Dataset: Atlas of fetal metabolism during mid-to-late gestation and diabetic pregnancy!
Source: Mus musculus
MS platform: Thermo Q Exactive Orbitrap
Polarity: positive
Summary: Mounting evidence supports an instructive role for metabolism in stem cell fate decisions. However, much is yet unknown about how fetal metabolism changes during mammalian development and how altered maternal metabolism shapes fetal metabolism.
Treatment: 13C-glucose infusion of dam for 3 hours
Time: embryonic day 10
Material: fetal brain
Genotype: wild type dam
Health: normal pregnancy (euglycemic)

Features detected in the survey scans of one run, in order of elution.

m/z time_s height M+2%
201.1959 284 2.1e4 -
204.1391 284 2.0e4 -
117.0660 284 1.4e4 -
405.1986 284 1.3e4 -
322.1602 284 1.3e4 -
219.0972 287 1.0e5 -
132.0862 287 9.8e4 -
204.0923 287 8.4e4 -
127.0613 287 5.5e4 -
132.0978 287 5.1e4 -
222.1073 287 3.0e4 -
107.9670 287 2.7e4 -
159.0763 287 2.0e4 -
205.1186 287 1.6e4 -
248.1628 287 1.1e4 -
119.0745 290 3.7e4 -
676.2078 290 3.5e4 -
186.1851 290 1.0e4 -
177.1483 290 1.0e4 -
173.1169 290 8.2e3 -
118.0803 294 1.4e5 11
150.0518 294 8.2e4 -
235.1647 294 7.8e4 -
150.0359 294 5.6e4 -
209.0685 294 5.3e4 -
445.1641 294 4.1e4 -
141.0657 294 4.1e4 -
388.1892 294 3.9e4 -
172.0400 294 3.0e4 -
140.0341 294 2.8e4 -
491.2521 294 2.6e4 -
133.1334 294 2.5e4 -
110.0717 294 1.3e4 -
394.1882 294 1.1e4 -
202.1071 294 1.0e4 -
189.0868 297 1.4e5 -
361.1454 297 1.3e5 -
118.0958 297 1.3e5 -
104.0532 297 1.3e5 -
118.0942 297 1.1e5 -
118.0772 297 1.0e5 -
118.0789 297 9.9e4 15
187.1075 297 4.3e4 -
176.1392 297 3.7e4 -
392.1474 297 3.7e4 -
155.0449 297 3.2e4 -
269.0874 297 3.2e4 -
274.1756 297 3.0e4 -
194.0221 297 2.9e4 -
151.0554 297 2.9e4 -
291.0690 297 2.8e4 -
206.0666 297 2.0e4 -
166.0973 297 2.0e4 -
252.0479 297 1.9e4 -
211.0687 297 1.9e4 -
323.1374 297 1.6e4 -
153.0680 297 1.6e4 -
152.0705 297 1.5e4 -
99.0557 297 1.3e4 -
279.1009 297 1.3e4 -
172.0602 297 1.3e4 -
220.1540 297 1.2e4 -
174.1486 297 1.1e4 -
150.0386 300 1.0e5 -
150.1066 300 8.2e4 -
150.0767 300 6.7e4 -
151.0577 300 6.5e4 -
150.0080 300 6.5e4 -
217.1180 300 3.4e4 -
150.0830 300 2.8e4 -
416.0272 300 2.3e4 -
434.0378 300 2.2e4 -
127.0728 300 2.1e4 -
396.9152 300 1.9e4 -
89.1078 300 1.8e4 -
248.1123 300 1.4e4 -
186.2214 300 1.3e4 -
306.1806 300 1.2e4 -
150.0103 303 1.1e5 -
118.0928 303 1.0e5 -
154.0720 303 9.4e4 -
141.0293 303 8.1e4 -
227.0787 303 7.5e4 -
106.0502 303 5.4e4 -
170.0421 303 3.1e4 -
102.0553 303 2.7e4 -
192.0241 303 2.0e4 -
134.0760 303 1.7e4 -
134.1344 303 1.6e4 -
375.2017 303 1.2e4 -
171.1722 303 1.1e4 -
210.1121 303 1.0e4 -
201.0868 306 9.8e4 -
116.1073 306 4.9e4 -
227.0634 306 3.3e4 -
243.0528 306 3.2e4 -
339.0582 306 2.1e4 -
319.1145 306 1.6e4 -
238.1797 306 1.4e4 -
308.1597 306 1.3e4 -
143.0394 306 1.2e4 -
107.0705 306 9.7e3 -
114.0552 309 1.1e5 -
146.0599 309 3.6e4 -
119.0162 309 2.2e4 -
144.0807 309 2.2e4 -
136.0425 309 2.0e4 -
129.0659 309 1.5e4 -
159.0915 309 1.3e4 -
132.0655 313 1.2e5 -
416.1842 313 7.1e4 -
456.1031 313 2.9e4 -
275.1021 313 2.2e4 -
308.1446 313 1.8e4 -
173.0419 313 1.8e4 -
182.0480 313 1.2e4 -
245.0158 316 1.0e5 -
205.0818 316 1.0e5 -
117.1025 316 5.6e4 -
342.2015 316 4.8e4 -
184.0715 316 4.0e4 -
329.0043 316 2.8e4 -
428.0796 316 2.5e4 -
260.9896 316 1.9e4 -
243.1370 316 1.8e4 -
154.0495 316 1.3e4 -
217.0816 316 1.2e4 -
733.5535 316 1.1e4 -
213.1230 319 8.2e4 -
261.1440 319 7.8e4 -
327.0073 319 7.5e4 -
308.0905 319 5.6e4 -
212.0810 319 5.5e4 -
382.0921 319 5.4e4 -
201.1281 319 5.3e4 -
382.1997 319 5.0e4 -
119.0704 319 4.4e4 -
509.0418 319 3.0e4 -
162.1123 319 2.8e4 -
192.0502 319 2.8e4 -
616.0718 319 2.5e4 -
167.0450 319 2.2e4 -
101.0601 319 2.2e4 -
264.0478 319 2.2e4 -
261.0848 319 2.0e4 -
201.0405 319 1.9e4 -
634.1656 319 1.9e4 -
321.0544 319 1.7e4 -
326.0110 319 1.6e4 -
734.5655 319 1.5e4 -
257.1686 319 1.4e4 -
180.0442 319 1.3e4 -
95.0608 319 1.2e4 -
257.1239 319 1.2e4 -
239.0077 323 1.3e5 -
301.0109 323 1.0e5 -
258.1192 323 9.7e4 -
232.0941 323 8.8e4 -
348.1411 323 8.4e4 -
645.1060 323 6.9e4 -
194.0480 323 6.9e4 -
322.0519 323 6.7e4 -
501.0557 323 6.4e4 -
444.1369 323 6.0e4 -
295.1284 323 5.5e4 -
412.1393 323 5.3e4 -
276.0837 323 5.0e4 -
431.0640 323 4.6e4 -
538.0950 323 4.6e4 -
409.0824 323 4.2e4 -
512.0986 323 4.0e4 -
418.1633 323 3.9e4 -
527.0521 323 3.6e4 -
656.1482 323 3.4e4 -
246.1097 323 3.4e4 -
450.0957 323 3.4e4 -
287.0150 323 3.3e4 -
244.0743 323 3.2e4 -
212.0507 323 3.2e4 -
266.1230 323 3.0e4 -
469.0489 323 2.8e4 -
160.0603 323 2.8e4 -
82.9892 323 2.7e4 -
320.1098 323 2.7e4 -
177.0755 323 2.7e4 -
439.0529 323 2.5e4 -
408.0878 323 2.5e4 -
631.1089 323 2.5e4 -
623.1224 323 2.3e4 -
400.0292 323 2.2e4 -
467.0426 323 2.0e4 -
316.9849 323 1.8e4 -
249.0301 323 1.7e4 -
605.0290 323 1.6e4 -
186.1235 323 1.6e4 -
264.0602 323 1.5e4 -
298.1489 323 1.2e4 -
342.9812 323 1.1e4 -
394.1889 323 1.1e4 -
406.1811 323 1.1e4 -
